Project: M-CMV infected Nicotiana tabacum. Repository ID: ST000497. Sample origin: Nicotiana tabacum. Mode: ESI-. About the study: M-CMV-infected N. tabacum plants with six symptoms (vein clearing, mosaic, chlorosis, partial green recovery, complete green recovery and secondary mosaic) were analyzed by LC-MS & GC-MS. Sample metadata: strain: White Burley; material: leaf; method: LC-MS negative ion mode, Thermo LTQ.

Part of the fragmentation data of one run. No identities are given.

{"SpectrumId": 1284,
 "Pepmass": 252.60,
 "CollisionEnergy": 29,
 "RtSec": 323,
 "MZ": [119.94,160.95,221.19,231.40,232.20,233.31,234.24,252.32],
 "rel": [30,35,48,24,75,1000,191,345]}

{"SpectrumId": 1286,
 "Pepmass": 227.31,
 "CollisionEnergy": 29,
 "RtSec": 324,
 "MZ": [208.01,209.06,227.10],
 "rel": [17,39,1000]}

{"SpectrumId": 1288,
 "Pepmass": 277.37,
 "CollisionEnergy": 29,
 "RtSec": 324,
 "MZ": [179.03,191.10,233.07,234.07,257.27,259.16,260.13,275.20],
 "rel": [42,21,1000,177,32,277,70,285]}

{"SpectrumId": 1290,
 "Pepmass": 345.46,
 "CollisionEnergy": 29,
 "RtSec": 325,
 "MZ": [313.38,314.32,331.25,332.29],
 "rel": [1000,171,324,89]}

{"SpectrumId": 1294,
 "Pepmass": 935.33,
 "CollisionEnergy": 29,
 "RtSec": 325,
 "MZ": [277.17,287.22,305.16,361.03,379.05,397.24,415.33,565.44,657.17,675.23],
 "rel": [221,20,24,21,470,291,46,22,1000,298]}

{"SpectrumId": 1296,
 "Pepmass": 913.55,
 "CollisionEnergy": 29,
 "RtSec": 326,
 "MZ": [255.35,277.25,287.13,301.17,305.22,361.19,379.17,397.10,415.26,543.33,565.52,634.77,635.37,653.22,657.13,675.23],
 "rel": [50,238,58,27,48,47,1000,534,67,21,23,158,716,294,927,304]}

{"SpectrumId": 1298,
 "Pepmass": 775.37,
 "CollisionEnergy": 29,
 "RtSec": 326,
 "MZ": [277.19,279.26,513.33,515.13,641.66,642.66,643.82],
 "rel": [913,1000,74,78,199,88,43]}

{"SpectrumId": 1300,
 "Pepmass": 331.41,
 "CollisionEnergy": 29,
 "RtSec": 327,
 "MZ": [313.29,314.30,331.35],
 "rel": [1000,241,304]}

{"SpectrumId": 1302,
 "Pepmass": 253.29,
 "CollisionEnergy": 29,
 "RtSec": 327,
 "MZ": [82.88,112.77,160.82,178.80,208.98,234.54,235.15,236.22,253.25],
 "rel": [44,23,82,24,32,124,1000,147,321]}

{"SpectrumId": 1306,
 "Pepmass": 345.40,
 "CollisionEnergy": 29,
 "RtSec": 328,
 "MZ": [313.22,314.27,331.33,332.31],
 "rel": [1000,239,360,90]}

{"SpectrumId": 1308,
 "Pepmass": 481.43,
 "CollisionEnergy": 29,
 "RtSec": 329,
 "MZ": [152.84,244.90,253.17,409.30,410.40,425.22],
 "rel": [37,237,68,1000,134,36]}

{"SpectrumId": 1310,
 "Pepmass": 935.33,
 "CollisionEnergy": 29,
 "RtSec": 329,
 "MZ": [277.16,287.19,301.01,305.24,379.06,397.14,415.36,565.42,657.17,675.35],
 "rel": [250,26,22,20,496,319,34,31,1000,336]}

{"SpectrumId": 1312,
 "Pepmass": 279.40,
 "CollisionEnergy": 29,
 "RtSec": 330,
 "MZ": [234.28,243.22,259.25,261.17,262.25,276.09,279.30],
 "rel": [27,33,72,1000,173,69,63]}

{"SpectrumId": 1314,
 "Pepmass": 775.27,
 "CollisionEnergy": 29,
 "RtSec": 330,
 "MZ": [277.12,278.08,279.19,513.34,515.24,641.71,642.78,643.84],
 "rel": [923,26,1000,69,75,294,114,49]}

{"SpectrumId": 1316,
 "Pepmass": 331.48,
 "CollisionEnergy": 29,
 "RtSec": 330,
 "MZ": [313.21,314.20,331.25],
 "rel": [1000,237,302]}

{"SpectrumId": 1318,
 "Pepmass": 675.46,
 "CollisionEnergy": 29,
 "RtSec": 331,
 "MZ": [234.99,277.35,287.11,305.16,397.18,415.14],
 "rel": [54,28,30,61,1000,322]}

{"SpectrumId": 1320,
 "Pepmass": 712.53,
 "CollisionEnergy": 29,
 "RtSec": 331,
 "MZ": [271.30,279.27,280.22,532.55,533.62,550.57,551.68],
 "rel": [81,21,28,1000,183,420,94]}

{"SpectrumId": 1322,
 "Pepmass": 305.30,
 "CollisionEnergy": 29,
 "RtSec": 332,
 "MZ": [287.20],
 "rel": [1000]}

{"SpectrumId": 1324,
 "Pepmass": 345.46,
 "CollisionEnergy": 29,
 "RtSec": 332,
 "MZ": [313.30,314.35,331.38,332.39],
 "rel": [1000,218,338,79]}

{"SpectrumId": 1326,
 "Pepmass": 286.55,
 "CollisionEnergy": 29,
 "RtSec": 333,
 "MZ": [138.96,148.97,151.05,175.11,199.13,205.19,208.99,216.93,219.23,225.08,231.26,239.11,239.97,243.27,245.20,249.17,255.02,258.11,259.31,265.47,266.53,267.53,268.73,269.40,271.21,272.19,283.18,286.52],
 "rel": [45,387,43,35,85,34,25,61,23,35,60,1000,90,45,188,21,27,70,34,74,515,312,104,93,303,25,58,457]}

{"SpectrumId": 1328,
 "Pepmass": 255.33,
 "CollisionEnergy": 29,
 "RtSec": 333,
 "MZ": [237.19,238.21,255.10],
 "rel": [122,18,1000]}

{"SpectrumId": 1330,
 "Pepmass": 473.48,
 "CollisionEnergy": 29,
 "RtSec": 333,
 "MZ": [205.15,206.05,267.17,268.11,416.25,443.46,444.49,457.41,458.35,459.42,473.38],
 "rel": [139,31,45,6,6,21,12,125,170,46,1000]}

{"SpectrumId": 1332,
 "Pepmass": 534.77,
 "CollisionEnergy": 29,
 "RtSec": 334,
 "MZ": [235.09,255.25,261.32,275.10,279.21,280.25,281.25,296.22,299.36,306.44,387.27,401.25,402.27,403.26,443.57,444.40,463.50,473.46,487.36,489.42,490.44,502.35,504.55,505.75,507.52,515.25,517.39,519.13],
 "rel": [130,1000,165,46,184,148,74,100,81,65,71,91,75,646,98,62,58,248,104,116,51,122,347,77,44,96,133,61]}

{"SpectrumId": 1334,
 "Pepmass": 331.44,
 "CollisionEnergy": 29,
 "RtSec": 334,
 "MZ": [313.24,314.24,331.22],
 "rel": [1000,222,293]}

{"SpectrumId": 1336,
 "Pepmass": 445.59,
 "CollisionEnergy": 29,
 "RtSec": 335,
 "MZ": [190.97,295.22,313.37,314.33,331.35,332.41,415.41,416.41,427.44,428.44],
 "rel": [116,61,1000,192,218,55,384,132,142,50]}

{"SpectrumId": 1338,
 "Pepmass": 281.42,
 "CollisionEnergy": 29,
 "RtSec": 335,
 "MZ": [82.69,96.79,111.06,139.20,140.94,155.34,169.03,181.21,211.07,224.71,238.15,239.33,248.54,252.09,262.25,263.27,264.26,281.26],
 "rel": [21,27,28,30,24,22,25,25,29,29,40,55,73,40,193,952,159,1000]}

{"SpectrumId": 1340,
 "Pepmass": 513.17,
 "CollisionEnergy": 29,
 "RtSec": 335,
 "MZ": [253.00,277.24],
 "rel": [100,1000]}

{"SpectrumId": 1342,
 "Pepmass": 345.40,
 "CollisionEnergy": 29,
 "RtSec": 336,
 "MZ": [313.30,314.34,331.30,332.26],
 "rel": [1000,221,339,86]}

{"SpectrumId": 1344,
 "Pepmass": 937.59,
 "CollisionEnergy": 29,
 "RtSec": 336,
 "MZ": [497.18,540.37,555.26,628.31,657.39,905.59,907.56,908.56],
 "rel": [36,31,385,47,20,55,1000,328]}

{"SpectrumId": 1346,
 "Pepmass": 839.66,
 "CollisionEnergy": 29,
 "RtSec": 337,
 "MZ": [559.36,560.42,561.37,562.33,579.47],
 "rel": [1000,226,592,155,20]}

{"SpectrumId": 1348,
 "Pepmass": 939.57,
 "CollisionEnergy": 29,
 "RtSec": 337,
 "MZ": [497.28,498.24,555.32,556.35,628.21,629.33,905.61,907.09,907.73,908.63,909.60],
 "rel": [58,21,280,227,43,29,31,312,1000,881,444]}

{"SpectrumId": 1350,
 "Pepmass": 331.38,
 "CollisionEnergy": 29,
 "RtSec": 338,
 "MZ": [313.20,314.22,331.27],
 "rel": [1000,240,317]}

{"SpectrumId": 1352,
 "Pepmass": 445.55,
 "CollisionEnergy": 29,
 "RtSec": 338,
 "MZ": [190.92,192.10,295.33,313.32,314.30,331.25,332.36,415.39,416.37,427.43,428.42],
 "rel": [124,21,56,1000,206,219,54,440,138,132,51]}

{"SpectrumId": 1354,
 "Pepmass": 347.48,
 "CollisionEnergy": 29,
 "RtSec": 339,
 "MZ": [313.65,314.31,315.26,316.33,332.32,333.27],
 "rel": [139,1000,274,36,335,94]}

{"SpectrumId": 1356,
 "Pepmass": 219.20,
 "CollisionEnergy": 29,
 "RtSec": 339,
 "MZ": [132.91,134.03,134.97,146.94,147.99,149.03,162.02,176.04,189.11,189.99,191.04,203.09,203.94,205.05,219.07],
 "rel": [242,113,20,80,103,20,14,16,13,50,9,8,10,15,1000]}

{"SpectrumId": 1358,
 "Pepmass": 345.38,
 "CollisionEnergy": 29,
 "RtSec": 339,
 "MZ": [313.36,314.35,331.35,332.34],
 "rel": [1000,210,337,82]}

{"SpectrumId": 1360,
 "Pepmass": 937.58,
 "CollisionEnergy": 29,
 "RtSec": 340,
 "MZ": [497.32,540.28,555.17,628.38,905.62,907.65,908.58],
 "rel": [34,36,408,50,54,1000,338]}

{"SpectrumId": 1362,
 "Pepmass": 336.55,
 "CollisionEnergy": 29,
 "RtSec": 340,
 "MZ": [96.68,160.71,163.00,187.36,208.86,234.12,235.25,252.29,265.12,265.97,273.36,276.02,280.18,290.25,291.15,292.23,296.90,300.32,304.59,315.18,316.66,317.29,318.77,319.45,320.29,322.38,333.64,336.35],
 "rel": [30,41,201,47,137,27,109,50,108,28,47,42,64,44,70,76,119,36,210,614,82,1000,257,804,204,100,44,39]}

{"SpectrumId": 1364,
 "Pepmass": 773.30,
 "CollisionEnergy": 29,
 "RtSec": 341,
 "MZ": [277.17,513.26,641.59],
 "rel": [1000,98,168]}

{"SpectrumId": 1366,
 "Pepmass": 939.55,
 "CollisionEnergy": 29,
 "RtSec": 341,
 "MZ": [497.21,555.34,556.31,628.29,629.26,905.64,907.15,907.85,908.73,909.59],
 "rel": [41,186,146,33,22,21,131,1000,523,346]}

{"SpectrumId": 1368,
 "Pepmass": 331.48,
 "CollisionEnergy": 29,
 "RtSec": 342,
 "MZ": [313.29,314.32,331.38],
 "rel": [1000,217,296]}

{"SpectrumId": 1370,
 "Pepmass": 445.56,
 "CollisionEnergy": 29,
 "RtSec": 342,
 "MZ": [190.89,295.26,313.20,314.25,331.31,332.33,415.47,416.41,427.40,428.42],
 "rel": [124,51,1000,219,230,59,397,132,147,57]}

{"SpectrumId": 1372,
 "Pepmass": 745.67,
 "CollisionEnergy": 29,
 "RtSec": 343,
 "MZ": [255.13,256.25,277.21,278.26,279.26,280.35,391.19,392.35,415.18,416.25,465.31,466.30,483.29,484.41,489.30,490.36,507.27,508.32,655.71,708.64,743.73],
 "rel": [833,109,178,43,1000,135,121,33,348,56,76,20,100,40,195,37,120,41,27,20,96]}

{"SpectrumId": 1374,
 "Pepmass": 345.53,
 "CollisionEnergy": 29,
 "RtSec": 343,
 "MZ": [313.24,314.22,331.27,332.23],
 "rel": [1000,225,346,91]}

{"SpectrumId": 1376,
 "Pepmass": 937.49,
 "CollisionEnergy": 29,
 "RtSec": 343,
 "MZ": [497.22,540.28,555.26,627.56,628.34,905.42,907.62,908.59],
 "rel": [34,32,396,21,40,69,1000,225]}

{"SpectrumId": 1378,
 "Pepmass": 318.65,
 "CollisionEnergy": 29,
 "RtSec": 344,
 "MZ": [285.07,297.44,298.58,299.60,318.44],
 "rel": [44,226,1000,132,960]}

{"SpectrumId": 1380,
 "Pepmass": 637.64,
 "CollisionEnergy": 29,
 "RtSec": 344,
 "MZ": [317.38,318.44,319.44,505.43,506.42],
 "rel": [1000,967,26,144,41]}

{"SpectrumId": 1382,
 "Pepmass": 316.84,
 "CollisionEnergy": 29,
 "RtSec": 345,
 "MZ": [225.21,242.82,272.15,285.23,292.25,296.57,297.56,298.38,303.05,316.55],
 "rel": [33,48,33,143,24,140,1000,81,24,354]}

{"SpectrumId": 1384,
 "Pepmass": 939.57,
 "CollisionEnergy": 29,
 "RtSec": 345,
 "MZ": [497.30,498.26,555.26,556.34,628.31,629.36,905.76,907.07,907.73,908.65,909.61],
 "rel": [51,22,248,219,43,23,27,160,1000,779,399]}

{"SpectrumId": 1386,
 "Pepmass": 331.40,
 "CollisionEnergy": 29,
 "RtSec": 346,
 "MZ": [313.26,314.24,331.22],
 "rel": [1000,218,321]}

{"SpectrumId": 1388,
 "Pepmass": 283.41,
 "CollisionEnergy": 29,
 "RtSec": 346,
 "MZ": [223.13,239.21,251.81,264.09,265.18,266.20,280.88,283.31],
 "rel": [19,15,15,26,678,198,14,1000]}
